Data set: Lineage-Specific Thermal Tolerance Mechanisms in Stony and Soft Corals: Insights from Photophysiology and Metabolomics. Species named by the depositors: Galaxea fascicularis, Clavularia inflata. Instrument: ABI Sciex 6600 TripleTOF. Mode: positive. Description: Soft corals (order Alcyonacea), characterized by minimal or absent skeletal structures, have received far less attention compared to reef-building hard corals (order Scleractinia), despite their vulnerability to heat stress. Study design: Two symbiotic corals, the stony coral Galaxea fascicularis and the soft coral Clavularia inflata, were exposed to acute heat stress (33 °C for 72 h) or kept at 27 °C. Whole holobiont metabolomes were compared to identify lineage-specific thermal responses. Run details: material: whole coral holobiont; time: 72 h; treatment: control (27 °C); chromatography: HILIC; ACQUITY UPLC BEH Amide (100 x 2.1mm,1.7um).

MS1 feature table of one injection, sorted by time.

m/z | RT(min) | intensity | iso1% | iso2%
134.060 | 5.87 | 2.2e6 | - | -
191.074 | 5.88 | 4.5e6 | - | -
184.084 | 5.89 | 7.1e6 | - | -
174.135 | 5.89 | 3.4e6 | - | -
164.093 | 5.89 | 2.4e6 | - | -
155.082 | 5.89 | 1.4e6 | - | -
227.102 | 5.90 | 7.7e6 | - | -
185.092 | 5.90 | 6.5e6 | - | -
199.108 | 5.90 | 4.7e6 | - | -
209.092 | 5.90 | 4.7e6 | - | -
199.071 | 5.90 | 3.5e6 | - | -
137.071 | 5.90 | 3.3e6 | - | -
200.116 | 5.90 | 2.3e6 | - | -
166.074 | 5.90 | 1.5e6 | - | -
267.096 | 5.91 | 4.7e6 | - | -
197.092 | 5.91 | 3.9e6 | - | -
163.087 | 5.91 | 3.1e6 | - | -
151.087 | 5.91 | 1.5e6 | - | -
80.050 | 5.91 | 1.5e6 | - | -
85.051 | 5.91 | 1.5e6 | - | -
159.076 | 5.92 | 1.1e7 | - | -
161.063 | 5.92 | 8.4e6 | - | -
183.077 | 5.92 | 3.5e6 | - | -
274.122 | 5.92 | 2.8e6 | - | -
136.087 | 5.92 | 1.9e6 | - | -
187.098 | 5.92 | 1.7e6 | - | -
181.097 | 5.92 | 1.6e6 | - | -
138.103 | 5.92 | 1.2e6 | - | -
245.185 | 5.93 | 9.0e6 | - | -
160.133 | 5.93 | 4.5e6 | - | -
195.076 | 5.93 | 2.4e6 | - | -
130.098 | 5.93 | 1.9e6 | - | -
197.069 | 5.93 | 1.6e6 | - | -
300.192 | 5.94 | 1.2e7 | 17 | -
112.062 | 5.94 | 4.6e6 | - | -
214.144 | 5.94 | 3.2e6 | - | -
183.113 | 5.94 | 2.5e6 | - | -
171.113 | 5.94 | 2.0e6 | - | -
148.087 | 5.94 | 1.8e6 | - | -
160.901 | 5.94 | 1.3e6 | - | -
178.109 | 5.94 | 1.2e6 | - | -
100.076 | 5.96 | 1.5e7 | - | -
217.154 | 5.96 | 2.8e6 | - | -
103.050 | 5.96 | 1.4e6 | - | -
171.067 | 5.96 | 1.1e6 | - | -
102.066 | 5.96 | 1.1e6 | - | -
127.073 | 5.97 | 1.7e6 | - | -
115.050 | 5.97 | 1.1e6 | - | -
329.058 | 5.98 | 1.4e7 | - | -
174.076 | 5.98 | 9.3e6 | - | -
174.087 | 5.98 | 1.7e6 | - | -
157.061 | 5.98 | 1.7e6 | - | -
131.082 | 5.98 | 1.7e6 | - | -
126.066 | 5.98 | 1.6e6 | - | -
201.088 | 5.98 | 1.4e6 | - | -
121.088 | 5.98 | 1.4e6 | - | -
148.097 | 5.99 | 8.2e6 | - | -
110.071 | 5.99 | 4.8e6 | - | -
159.113 | 5.99 | 4.1e6 | 18 | -
128.071 | 5.99 | 3.8e6 | - | -
216.123 | 5.99 | 2.4e6 | - | -
163.098 | 5.99 | 2.3e6 | - | -
185.082 | 5.99 | 1.4e6 | - | -
72.081 | 5.99 | 1.2e6 | - | -
123.092 | 5.99 | 1.1e6 | - | -
75.055 | 5.99 | 1.1e6 | - | -
146.980 | 5.99 | 1.1e6 | - | -
381.079 | 6.00 | 1.4e7 | 14 | -
365.106 | 6.00 | 1.2e7 | 19 | -
126.078 | 6.00 | 9.6e6 | - | -
90.055 | 6.00 | 5.0e6 | - | -
82.065 | 6.00 | 4.9e6 | - | -
177.087 | 6.00 | 2.7e6 | - | -
184.058 | 6.00 | 2.4e6 | - | -
114.066 | 6.00 | 1.9e6 | - | -
182.092 | 6.00 | 1.7e6 | - | -
121.089 | 6.00 | 1.5e6 | - | -
173.092 | 6.00 | 1.4e6 | - | -
152.082 | 6.00 | 1.4e6 | - | -
151.035 | 6.00 | 1.4e6 | - | -
130.086 | 6.00 | 1.3e6 | - | -
136.062 | 6.00 | 1.3e6 | - | -
189.114 | 6.00 | 1.3e6 | - | -
84.081 | 6.00 | 1.2e6 | - | -
165.088 | 6.00 | 1.2e6 | - | -
83.060 | 6.01 | 8.0e6 | - | -
99.055 | 6.01 | 6.6e6 | - | -
190.144 | 6.01 | 5.4e6 | - | -
100.051 | 6.01 | 5.1e6 | - | -
84.056 | 6.01 | 3.9e6 | - | -
117.066 | 6.01 | 3.6e6 | - | -
149.082 | 6.01 | 2.6e6 | - | -
135.067 | 6.01 | 2.5e6 | - | -
112.087 | 6.01 | 1.9e6 | - | -
144.066 | 6.01 | 1.7e6 | - | -
132.066 | 6.01 | 1.6e6 | - | -
138.066 | 6.01 | 1.6e6 | - | -
191.074 | 6.01 | 1.3e6 | - | -
112.051 | 6.01 | 1.2e6 | - | -
116.046 | 6.01 | 1.1e6 | - | -
88.076 | 6.02 | 4.2e6 | - | -
111.055 | 6.02 | 3.1e6 | - | -
176.092 | 6.02 | 3.1e6 | - | -
160.106 | 6.02 | 1.8e6 | - | -
439.111 | 6.02 | 1.4e6 | - | -
97.040 | 6.02 | 1.3e6 | - | -
166.052 | 6.02 | 1.3e6 | - | -
127.087 | 6.02 | 1.2e6 | - | -
383.145 | 6.02 | 1.1e6 | - | -
171.076 | 6.03 | 8.6e6 | - | -
275.124 | 6.03 | 5.5e6 | 11 | -
359.181 | 6.03 | 5.1e6 | - | -
154.084 | 6.03 | 2.5e6 | - | -
175.098 | 6.03 | 1.7e6 | - | -
235.129 | 6.03 | 1.6e6 | - | -
186.077 | 6.03 | 1.5e6 | - | -
127.062 | 6.03 | 1.1e6 | - | -
272.126 | 6.03 | 1.1e6 | - | -
123.067 | 6.03 | 1.0e6 | - | -
117.066 | 6.04 | 5.8e6 | - | -
111.067 | 6.04 | 3.5e6 | - | -
120.056 | 6.04 | 2.9e6 | - | -
95.060 | 6.04 | 2.8e6 | - | -
150.078 | 6.04 | 2.0e6 | - | -
85.076 | 6.04 | 1.6e6 | - | -
200.093 | 6.04 | 1.4e6 | - | -
111.092 | 6.04 | 1.3e6 | - | -
175.108 | 6.04 | 1.2e6 | - | -
230.114 | 6.04 | 1.2e6 | - | -
319.150 | 6.04 | 1.1e6 | - | -
665.267 | 6.05 | 7.8e6 | 28 | -
679.282 | 6.05 | 7.1e6 | 37 | -
98.071 | 6.05 | 6.6e6 | - | -
186.112 | 6.05 | 4.8e6 | - | -
124.024 | 6.05 | 4.5e6 | - | -
112.062 | 6.05 | 4.4e6 | - | -
204.087 | 6.05 | 3.4e6 | - | -
87.055 | 6.05 | 3.1e6 | - | -
554.235 | 6.05 | 3.1e6 | - | -
99.067 | 6.05 | 2.2e6 | - | -
804.331 | 6.05 | 2.0e6 | - | -
790.314 | 6.05 | 1.6e6 | - | -
164.081 | 6.05 | 1.3e6 | - | -
177.077 | 6.05 | 1.2e6 | - | -
192.135 | 6.07 | 6.1e6 | - | -
134.081 | 6.07 | 3.8e6 | - | -
216.098 | 6.07 | 2.3e6 | - | -
549.220 | 6.07 | 1.4e6 | - | -
144.077 | 6.07 | 1.3e6 | - | -
319.186 | 6.07 | 1.3e6 | - | -
150.038 | 6.07 | 1.1e6 | - | -
229.155 | 6.08 | 1.5e7 | 10 | -
170.118 | 6.08 | 8.1e6 | - | -
118.086 | 6.08 | 7.1e6 | - | -
193.120 | 6.08 | 3.9e6 | - | -
540.219 | 6.08 | 3.4e6 | 31 | -
222.134 | 6.08 | 3.2e6 | - | -
240.063 | 6.08 | 3.1e6 | - | -
250.128 | 6.08 | 2.5e6 | - | -
204.123 | 6.08 | 2.3e6 | - | -
415.171 | 6.08 | 2.0e6 | - | -
156.102 | 6.08 | 1.9e6 | - | -
183.061 | 6.08 | 1.6e6 | - | -
161.094 | 6.08 | 1.6e6 | - | -
144.928 | 6.08 | 1.3e6 | - | -
159.067 | 6.08 | 1.3e6 | - | -
429.187 | 6.08 | 1.2e6 | - | -
146.165 | 6.08 | 1.1e6 | - | -
102.055 | 6.08 | 1.1e6 | - | -
300.156 | 6.08 | 1.1e6 | - | -
184.097 | 6.09 | 8.4e6 | - | -
142.086 | 6.09 | 6.1e6 | - | -
129.055 | 6.09 | 1.9e6 | - | -
153.077 | 6.09 | 1.1e6 | - | -
246.071 | 6.10 | 5.3e6 | - | -
206.139 | 6.10 | 3.3e6 | - | -
196.097 | 6.10 | 2.9e6 | - | -
317.135 | 6.10 | 2.9e6 | - | -
286.064 | 6.10 | 2.0e6 | - | -
104.071 | 6.11 | 3.9e6 | - | -
86.060 | 6.12 | 3.0e6 | - | -
189.123 | 6.12 | 2.4e6 | - | -
132.077 | 6.12 | 2.0e6 | - | -
182.079 | 6.13 | 6.7e6 | - | -
184.133 | 6.13 | 6.1e6 | - | -
247.004 | 6.13 | 3.2e6 | - | -
214.105 | 6.13 | 2.6e6 | - | -
262.981 | 6.13 | 2.6e6 | - | -
352.968 | 6.13 | 1.1e6 | - | -
144.985 | 6.15 | 1.3e7 | - | -
636.793 | 6.15 | 4.2e6 | - | -
231.170 | 6.15 | 2.7e6 | - | -
358.893 | 6.15 | 2.5e6 | - | -
235.921 | 6.15 | 2.0e6 | - | -
1155.611 | 6.15 | 1.8e6 | - | -
1122.627 | 6.15 | 1.7e6 | - | -
1144.630 | 6.15 | 1.2e6 | - | -
924.185 | 6.15 | 1.0e6 | - | -
950.739 | 6.15 | 1.0e6 | - | -
932.703 | 6.16 | 4.3e6 | 15 | -
1049.647 | 6.16 | 2.9e6 | - | -
1018.659 | 6.16 | 2.9e6 | - | -
804.761 | 6.16 | 2.4e6 | - | -
381.878 | 6.16 | 2.0e6 | - | -
614.812 | 6.16 | 1.8e6 | - | -
941.720 | 6.16 | 1.6e6 | - | -
994.704 | 6.16 | 1.4e6 | - | -
660.780 | 6.16 | 1.4e6 | - | -
252.928 | 6.16 | 1.3e6 | - | -
411.010 | 6.16 | 1.3e6 | - | -
400.903 | 6.16 | 1.2e6 | - | -
488.843 | 6.16 | 1.2e6 | - | -
84.971 | 6.16 | 1.1e6 | - | -
634.814 | 6.18 | 1.3e7 | 11 | 5
650.845 | 6.18 | 1.2e7 | 18 | 5
822.741 | 6.18 | 6.8e6 | - | -
795.739 | 6.18 | 6.6e6 | 13 | -
826.739 | 6.18 | 6.1e6 | - | -
742.756 | 6.18 | 4.0e6 | - | -
901.702 | 6.18 | 3.4e6 | - | -
866.731 | 6.18 | 3.4e6 | - | -
606.294 | 6.18 | 3.1e6 | 50 | -
720.777 | 6.18 | 3.1e6 | - | -
815.749 | 6.18 | 2.9e6 | - | -
921.712 | 6.18 | 2.7e6 | - | -
838.227 | 6.18 | 2.5e6 | - | -
930.726 | 6.18 | 2.5e6 | - | -
762.766 | 6.18 | 2.2e6 | - | -
773.757 | 6.18 | 2.2e6 | - | -
466.843 | 6.18 | 2.0e6 | - | -
871.204 | 6.18 | 2.0e6 | 106 | -
626.290 | 6.18 | 1.9e6 | 72 | -
420.867 | 6.18 | 1.9e6 | - | -
824.758 | 6.18 | 1.9e6 | - | -
785.240 | 6.18 | 1.6e6 | 56 | -
751.775 | 6.18 | 1.5e6 | - | -
825.739 | 6.18 | 1.5e6 | - | -
944.191 | 6.18 | 1.4e6 | 59 | -
889.747 | 6.18 | 1.4e6 | - | -
148.993 | 6.18 | 1.4e6 | - | -
906.764 | 6.18 | 1.4e6 | - | -
891.205 | 6.18 | 1.2e6 | 68 | -
794.750 | 6.18 | 1.2e6 | - | -
718.796 | 6.18 | 1.1e6 | - | -
426.988 | 6.18 | 1.1e6 | - | -
1036.692 | 6.18 | 1.0e6 | - | -
954.685 | 6.19 | 1.6e7 | 12 | 7
602.923 | 6.19 | 1.6e7 | 14 | -
711.757 | 6.19 | 1.3e7 | 11 | -
692.856 | 6.19 | 1.3e7 | 18 | 5
740.778 | 6.19 | 1.3e7 | 10 | -
515.008 | 6.19 | 1.3e7 | 14 | -
620.972 | 6.19 | 1.2e7 | 15 | -
708.887 | 6.19 | 1.2e7 | 14 | -
578.962 | 6.19 | 1.1e7 | 16 | -
750.897 | 6.19 | 1.1e7 | 14 | -
674.806 | 6.19 | 1.1e7 | 19 | 14
716.817 | 6.19 | 1.0e7 | - | -
774.859 | 6.19 | 9.8e6 | 17 | -
837.724 | 6.19 | 8.6e6 | 13 | -
726.936 | 6.19 | 8.5e6 | 21 | -
732.848 | 6.19 | 8.1e6 | 17 | -
684.926 | 6.19 | 7.4e6 | 18 | -
780.770 | 6.19 | 7.3e6 | 38 | 24
731.753 | 6.19 | 7.2e6 | 24 | -
822.782 | 6.19 | 6.6e6 | - | -
646.794 | 6.19 | 5.4e6 | - | -
790.890 | 6.19 | 5.4e6 | - | -
798.820 | 6.19 | 5.1e6 | - | -
702.975 | 6.19 | 5.1e6 | 20 | -
666.791 | 6.19 | 5.0e6 | 34 | -
890.704 | 6.19 | 4.7e6 | 18 | -
856.861 | 6.19 | 3.9e6 | - | -
808.939 | 6.19 | 3.8e6 | - | -
719.772 | 6.19 | 3.7e6 | - | -
814.851 | 6.19 | 3.7e6 | - | -
597.011 | 6.19 | 3.4e6 | - | -
766.929 | 6.19 | 3.4e6 | - | -
499.829 | 6.19 | 3.3e6 | - | -
541.819 | 6.19 | 3.3e6 | - | -
519.824 | 6.19 | 3.2e6 | - | -
254.983 | 6.19 | 3.2e6 | - | -
390.994 | 6.19 | 3.1e6 | - | -
752.758 | 6.19 | 3.1e6 | - | -
886.731 | 6.19 | 3.0e6 | - | -
687.796 | 6.19 | 2.9e6 | - | -
472.997 | 6.19 | 2.7e6 | - | -
838.812 | 6.19 | 2.7e6 | - | -
904.785 | 6.19 | 2.7e6 | - | -
1102.628 | 6.19 | 2.5e6 | - | -
880.822 | 6.19 | 2.5e6 | - | -
712.258 | 6.19 | 2.3e6 | 64 | -
748.793 | 6.19 | 2.3e6 | - | -
784.977 | 6.19 | 2.3e6 | - | -
805.739 | 6.19 | 2.3e6 | - | -
899.727 | 6.19 | 2.2e6 | - | -
858.722 | 6.19 | 2.2e6 | - | -
844.724 | 6.19 | 2.1e6 | - | -
109.026 | 6.19 | 2.1e6 | - | -
210.957 | 6.19 | 2.0e6 | - | -
914.904 | 6.19 | 2.0e6 | - | -
689.775 | 6.19 | 1.9e6 | - | -
581.831 | 6.19 | 1.9e6 | - | -
1005.691 | 6.19 | 1.7e6 | - | -
818.223 | 6.19 | 1.7e6 | 55 | -
1007.667 | 6.19 | 1.7e6 | - | -
992.697 | 6.19 | 1.7e6 | - | -
896.855 | 6.19 | 1.7e6 | - | -
793.764 | 6.19 | 1.6e6 | - | -
583.811 | 6.19 | 1.6e6 | - | -
796.241 | 6.19 | 1.5e6 | 57 | -
1037.667 | 6.19 | 1.5e6 | 75 | -
754.249 | 6.19 | 1.5e6 | - | -
910.718 | 6.19 | 1.4e6 | - | -
769.798 | 6.19 | 1.4e6 | - | -
732.258 | 6.19 | 1.4e6 | 123 | -
278.944 | 6.19 | 1.4e6 | - | -
1164.635 | 6.19 | 1.3e6 | - | -
1070.653 | 6.19 | 1.3e6 | - | -
953.697 | 6.19 | 1.2e6 | - | -
212.972 | 6.19 | 1.2e6 | - | -
900.714 | 6.19 | 1.2e6 | - | -
847.731 | 6.19 | 1.1e6 | - | -
1060.650 | 6.19 | 1.1e6 | - | -
817.721 | 6.20 | 9.0e6 | 10 | -
572.807 | 6.20 | 8.2e6 | - | -
784.736 | 6.20 | 7.9e6 | - | -
848.720 | 6.20 | 6.4e6 | 13 | -
756.809 | 6.20 | 5.7e6 | 33 | -
753.747 | 6.20 | 5.6e6 | - | -
832.901 | 6.20 | 5.2e6 | - | -
147.115 | 6.20 | 4.9e6 | - | -
1016.659 | 6.20 | 4.9e6 | 48 | -
1082.632 | 6.20 | 4.7e6 | 14 | -
943.688 | 6.20 | 4.4e6 | 19 | -
806.729 | 6.20 | 4.2e6 | - | -
846.743 | 6.20 | 3.8e6 | - | -
923.685 | 6.20 | 3.8e6 | 29 | -
707.792 | 6.20 | 3.6e6 | - | -
77.969 | 6.20 | 3.5e6 | - | -
845.758 | 6.20 | 3.4e6 | - | -
928.746 | 6.20 | 3.3e6 | - | -
965.676 | 6.20 | 3.2e6 | - | -
912.694 | 6.20 | 3.0e6 | - | -
660.965 | 6.20 | 2.9e6 | - | -
659.277 | 6.20 | 2.8e6 | 130 | -
1029.650 | 6.20 | 2.8e6 | - | -
864.751 | 6.20 | 2.7e6 | - | -
168.100 | 6.20 | 2.7e6 | - | -
728.797 | 6.20 | 2.6e6 | - | -
700.768 | 6.20 | 2.6e6 | 42 | -
862.773 | 6.20 | 2.5e6 | - | -
952.707 | 6.20 | 2.4e6 | - | -
1188.596 | 6.20 | 2.2e6 | - | -
879.720 | 6.20 | 2.1e6 | - | -
1135.615 | 6.20 | 2.0e6 | - | -
964.687 | 6.20 | 1.9e6 | - | -
765.241 | 6.20 | 1.9e6 | 140 | -
938.864 | 6.20 | 1.7e6 | - | -
835.755 | 6.20 | 1.6e6 | - | -
1034.714 | 6.20 | 1.6e6 | - | -
1058.671 | 6.20 | 1.5e6 | - | -
890.942 | 6.20 | 1.4e6 | - | -
553.312 | 6.20 | 1.4e6 | - | -
868.730 | 6.20 | 1.3e6 | - | -
857.738 | 6.20 | 1.3e6 | - | -
647.783 | 6.20 | 1.3e6 | - | -
709.784 | 6.20 | 1.2e6 | - | -
872.893 | 6.20 | 1.2e6 | - | -
931.700 | 6.20 | 1.1e6 | - | -
1047.684 | 6.20 | 1.1e6 | - | -
802.780 | 6.20 | 1.0e6 | - | -
678.771 | 6.21 | 1.2e7 | 10 | -
976.667 | 6.21 | 1.0e7 | 14 | -
128.956 | 6.21 | 9.3e6 | - | -
859.711 | 6.21 | 5.5e6 | - | -
553.814 | 6.21 | 2.6e6 | 38 | -
423.889 | 6.21 | 2.6e6 | 39 | -
996.666 | 6.21 | 2.3e6 | - | -
487.843 | 6.21 | 2.0e6 | - | -
804.730 | 6.21 | 1.9e6 | - | -
911.705 | 6.21 | 1.8e6 | - | -
73.197 | 6.21 | 1.6e6 | - | -
849.222 | 6.21 | 1.6e6 | 53 | -
908.744 | 6.21 | 1.5e6 | - | -
530.829 | 6.21 | 1.5e6 | - | -
888.711 | 6.21 | 1.5e6 | - | -
516.974 | 6.21 | 1.4e6 | - | -
860.213 | 6.21 | 1.2e6 | - | -
977.169 | 6.21 | 1.2e6 | 123 | -
241.975 | 6.21 | 1.2e6 | - | -
493.013 | 6.21 | 1.1e6 | - | -
168.946 | 6.22 | 1.0e7 | - | -
208.938 | 6.22 | 5.1e6 | - | -
314.903 | 6.22 | 4.2e6 | - | -
341.885 | 6.22 | 2.3e6 | - | -
344.984 | 6.22 | 2.2e6 | - | -
354.895 | 6.22 | 1.4e6 | - | -
342.886 | 6.22 | 1.3e6 | - | -
766.744 | 6.22 | 1.1e6 | - | -
